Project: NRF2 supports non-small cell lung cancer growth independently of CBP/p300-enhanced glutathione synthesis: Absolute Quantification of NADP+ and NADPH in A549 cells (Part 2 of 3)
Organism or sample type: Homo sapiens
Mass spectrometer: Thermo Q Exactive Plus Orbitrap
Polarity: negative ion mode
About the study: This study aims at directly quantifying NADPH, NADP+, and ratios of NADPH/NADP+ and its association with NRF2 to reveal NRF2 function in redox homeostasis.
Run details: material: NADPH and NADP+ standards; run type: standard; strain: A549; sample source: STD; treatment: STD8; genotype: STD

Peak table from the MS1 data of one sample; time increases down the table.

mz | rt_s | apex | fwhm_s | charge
435.275 | 64 | 2.6e4 | 3 | -
176.929 | 65 | 6.2e4 | 11 | -
182.013 | 65 | 4.1e4 | 13 | -
221.002 | 65 | 3.3e4 | 6 | -
198.954 | 65 | 2.6e4 | 6 | -
249.977 | 65 | 1.2e5 | 38 | -
559.952 | 65 | 6.2e4 | 3 | -
158.989 | 65 | 3.5e4 | 5 | -
214.145 | 65 | 2.8e4 | 4 | -
254.961 | 65 | 1.5e5 | 16 | -
94.030 | 65 | 3.7e4 | 24 | -
174.112 | 65 | 3.2e4 | 9 | -
187.018 | 65 | 2.8e4 | 4 | -
77.970 | 65 | 2.6e4 | 12 | -
256.996 | 66 | 1.6e5 | 13 | -
138.020 | 66 | 2.8e4 | 13 | -
99.007 | 66 | 4.2e5 | 6 | -
155.002 | 66 | 1.9e5 | 2 | -
200.129 | 66 | 5.1e4 | 4 | -
141.029 | 66 | 4.5e4 | 9 | -
487.977 | 66 | 2.8e4 | 4 | -
68.996 | 66 | 1.9e5 | 14 | -
142.996 | 66 | 7.7e4 | 31 | -
168.016 | 66 | 3.8e4 | 15 | -
141.032 | 66 | 2.8e4 | 2 | -
126.997 | 67 | 3.6e4 | 8 | -
183.993 | 67 | 4.8e5 | 19 | -
112.986 | 67 | 4.0e5 | 8 | -
265.996 | 67 | 8.4e4 | 11 | -
368.977 | 67 | 7.8e4 | 8 | -
450.980 | 67 | 5.8e4 | 6 | -
129.031 | 67 | 4.8e4 | 18 | -
608.970 | 67 | 4.1e4 | 6 | -
109.041 | 67 | 3.7e4 | 28 | -
347.999 | 67 | 3.4e4 | 4 | -
665.918 | 67 | 3.1e4 | 3 | -
298.156 | 67 | 2.8e4 | 22 | -
107.025 | 67 | 2.5e4 | 7 | -
254.166 | 67 | 5.4e4 | 8 | -
214.059 | 67 | 4.3e4 | 7 | -
592.938 | 67 | 4.2e4 | 11 | -
236.185 | 67 | 4.0e4 | 5 | -
272.089 | 67 | 3.1e4 | 7 | -
146.966 | 67 | 3.1e4 | 8 | -
114.934 | 67 | 3.0e4 | 20 | -
527.323 | 67 | 2.9e4 | 6 | -
136.937 | 68 | 5.4e5 | 33 | -
176.047 | 68 | 1.3e5 | 35 | -
61.021 | 68 | 8.5e4 | 8 | -
492.991 | 68 | 8.5e4 | 26 | -
138.934 | 68 | 4.4e4 | 10 | -
177.056 | 68 | 2.6e4 | 5 | -
174.962 | 68 | 9.4e4 | 29 | -
265.148 | 68 | 4.9e4 | 16 | -
200.110 | 68 | 3.9e4 | 9 | -
108.007 | 68 | 3.7e4 | 13 | -
251.980 | 68 | 3.7e4 | 11 | -
150.983 | 68 | 5.0e4 | 6 | -
184.996 | 68 | 3.2e4 | 6 | -
604.917 | 68 | 3.2e4 | 3 | -
435.275 | 68 | 2.7e4 | 3 | -
546.020 | 68 | 2.6e4 | 2 | -
324.983 | 69 | 4.0e4 | 7 | -
318.966 | 69 | 4.0e4 | 10 | -
404.970 | 69 | 3.9e4 | 15 | -
252.151 | 69 | 3.9e4 | 30 | -
269.013 | 69 | 3.7e4 | 7 | -
127.006 | 69 | 3.5e4 | 4 | -
367.997 | 69 | 2.8e4 | 9 | -
216.976 | 69 | 2.7e4 | 4 | -
219.175 | 69 | 3.6e4 | 26 | -
161.046 | 69 | 3.4e4 | 7 | -
118.970 | 69 | 3.0e4 | 5 | -
288.984 | 69 | 2.9e4 | 5 | -
175.955 | 69 | 2.5e4 | 4 | -
360.977 | 69 | 4.0e5 | 9 | -
157.054 | 69 | 1.0e5 | 18 | -
204.971 | 69 | 6.1e4 | 8 | -
286.974 | 69 | 6.1e4 | 14 | -
115.030 | 69 | 4.1e4 | 10 | -
187.101 | 69 | 3.5e4 | 1 | -
252.970 | 69 | 3.4e4 | 14 | -
285.994 | 70 | 8.8e4 | 5 | -
189.008 | 70 | 6.0e4 | 10 | -
312.172 | 70 | 5.6e4 | 18 | -
154.941 | 70 | 5.5e4 | 8 | -
209.155 | 70 | 3.3e4 | 34 | -
485.312 | 70 | 3.0e4 | 4 | -
66.012 | 70 | 3.2e4 | 3 | -
284.991 | 71 | 1.0e6 | 7 | -
160.977 | 71 | 6.7e5 | 4 | -
195.906 | 71 | 9.5e4 | 61 | -
202.995 | 71 | 8.4e4 | 4 | -
156.063 | 71 | 5.7e4 | 9 | -
127.006 | 71 | 5.2e4 | 4 | -
154.954 | 71 | 4.8e4 | 15 | -
361.980 | 71 | 4.1e4 | 5 | -
214.146 | 71 | 3.5e4 | 5 | -
273.883 | 71 | 3.1e4 | 18 | -
202.998 | 71 | 9.1e4 | 8 | -
